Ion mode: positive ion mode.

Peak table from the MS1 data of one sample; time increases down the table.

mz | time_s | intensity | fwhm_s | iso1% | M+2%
246.867 | 1075 | 3.2e1 | 4 | - | -
110.519 | 1075 | 3.1e1 | 13 | - | -
178.995 | 1075 | 1.7e1 | 6 | - | -
159.968 | 1076 | 6.0e1 | 23 | - | -
453.782 | 1076 | 4.1e1 | 4 | - | -
126.961 | 1076 | 3.2e1 | 7 | - | -
300.899 | 1076 | 2.0e1 | 6 | - | -
117.963 | 1076 | 1.4e1 | 9 | - | -
140.961 | 1076 | 3.2e1 | 4 | - | -
576.665 | 1076 | 1.8e1 | 5 | - | -
406.796 | 1076 | 1.6e1 | 5 | - | -
147.969 | 1077 | 5.7e1 | 13 | - | -
156.971 | 1077 | 4.6e1 | 6 | - | -
246.863 | 1077 | 3.5e1 | 4 | - | -
176.972 | 1077 | 1.4e1 | 5 | - | -
187.958 | 1077 | 1.3e1 | 4 | - | -
136.462 | 1077 | 1.2e1 | 14 | - | -
146.978 | 1077 | 1.9e1 | 7 | - | -
689.615 | 1077 | 1.4e1 | 4 | - | -
195.920 | 1077 | 1.3e1 | 5 | - | -
414.749 | 1078 | 4.2e1 | 4 | - | -
276.899 | 1078 | 2.1e1 | 3 | - | -
163.991 | 1078 | 1.4e1 | 5 | - | -
149.954 | 1078 | 4.1e1 | 8 | - | -
282.910 | 1078 | 2.7e1 | 2 | - | -
127.456 | 1078 | 1.5e1 | 11 | - | -
148.470 | 1078 | 1.3e1 | 6 | - | -
169.981 | 1079 | 5.2e1 | 8 | - | -
125.469 | 1079 | 2.3e1 | 11 | - | -
306.861 | 1079 | 1.3e1 | 3 | - | -
338.847 | 1079 | 5.5e1 | 15 | - | -
385.822 | 1079 | 4.8e1 | 11 | - | -
210.925 | 1079 | 4.7e1 | 5 | - | -
144.983 | 1079 | 2.9e1 | 8 | - | -
350.864 | 1079 | 2.8e1 | 6 | - | -
223.912 | 1079 | 2.4e1 | 10 | - | -
153.950 | 1079 | 1.8e1 | 3 | - | -
451.789 | 1079 | 1.7e1 | 3 | - | -
187.962 | 1079 | 1.6e1 | 5 | - | -
383.831 | 1079 | 1.6e1 | 5 | - | -
695.561 | 1079 | 1.3e1 | 4 | - | -
415.756 | 1080 | 1.9e1 | 5 | - | -
652.635 | 1080 | 1.8e1 | 5 | - | -
543.676 | 1080 | 1.2e1 | 6 | - | -
171.992 | 1080 | 5.7e1 | 6 | - | -
310.851 | 1080 | 4.9e1 | 6 | - | -
414.747 | 1080 | 4.9e1 | 8 | - | -
386.832 | 1080 | 4.2e1 | 7 | - | -
236.945 | 1080 | 3.1e1 | 8 | - | -
133.972 | 1080 | 2.2e1 | 11 | - | -
185.921 | 1080 | 2.1e1 | 6 | - | -
183.982 | 1080 | 1.6e1 | 5 | - | -
109.021 | 1080 | 1.5e1 | 15 | - | -
173.949 | 1080 | 1.3e1 | 7 | - | -
275.889 | 1081 | 4.3e1 | 10 | - | -
156.968 | 1081 | 2.9e1 | 7 | - | -
249.389 | 1081 | 1.7e1 | 7 | - | -
137.986 | 1081 | 1.6e1 | 5 | - | -
387.825 | 1081 | 1.5e1 | 6 | - | -
230.891 | 1081 | 1.3e1 | 4 | - | -
151.954 | 1081 | 1.3e1 | 4 | - | -
547.753 | 1081 | 1.2e1 | 4 | - | -
125.472 | 1082 | 2.4e1 | 12 | - | -
134.473 | 1082 | 1.3e1 | 6 | - | -
309.841 | 1082 | 2.8e1 | 7 | - | -
578.662 | 1082 | 2.1e1 | 5 | - | -
165.950 | 1082 | 1.3e1 | 2 | - | -
350.871 | 1083 | 2.5e1 | 7 | - | -
276.892 | 1083 | 2.3e1 | 5 | - | -
187.959 | 1083 | 1.6e1 | 4 | - | -
191.930 | 1083 | 1.3e1 | 8 | - | -
195.918 | 1083 | 1.3e1 | 4 | - | -
194.923 | 1083 | 1.2e1 | 5 | - | -
305.870 | 1084 | 4.6e1 | 11 | - | -
455.774 | 1084 | 2.8e1 | 6 | - | -
263.858 | 1084 | 2.1e1 | 5 | - | -
126.962 | 1084 | 2.4e1 | 3 | - | -
256.897 | 1084 | 1.7e1 | 4 | - | -
165.448 | 1085 | 4.6e1 | 12 | - | -
171.995 | 1085 | 4.4e1 | 4 | - | -
287.890 | 1085 | 5.2e1 | 8 | - | -
410.776 | 1085 | 2.9e1 | 4 | - | -
304.895 | 1085 | 2.4e1 | 4 | - | -
293.846 | 1086 | 4.7e1 | 11 | - | -
562.671 | 1086 | 1.4e1 | 6 | - | -
310.846 | 1086 | 4.8e1 | 6 | - | -
115.964 | 1086 | 4.3e1 | 4 | - | -
363.791 | 1086 | 2.5e1 | 8 | - | -
291.858 | 1086 | 1.4e1 | 5 | - | -
263.866 | 1087 | 3.1e1 | 7 | - | -
149.958 | 1087 | 2.7e1 | 3 | - | -
303.880 | 1087 | 2.6e1 | 13 | - | -
117.937 | 1087 | 2.3e1 | 3 | - | -
244.875 | 1087 | 1.6e1 | 8 | - | -
134.477 | 1087 | 1.6e1 | 5 | - | -
117.962 | 1087 | 1.3e1 | 5 | - | -
112.960 | 1088 | 3.8e1 | 9 | - | -
310.852 | 1088 | 3.3e1 | 7 | - | -
507.709 | 1088 | 1.4e1 | 5 | - | -
115.967 | 1089 | 3.9e1 | 23 | - | -
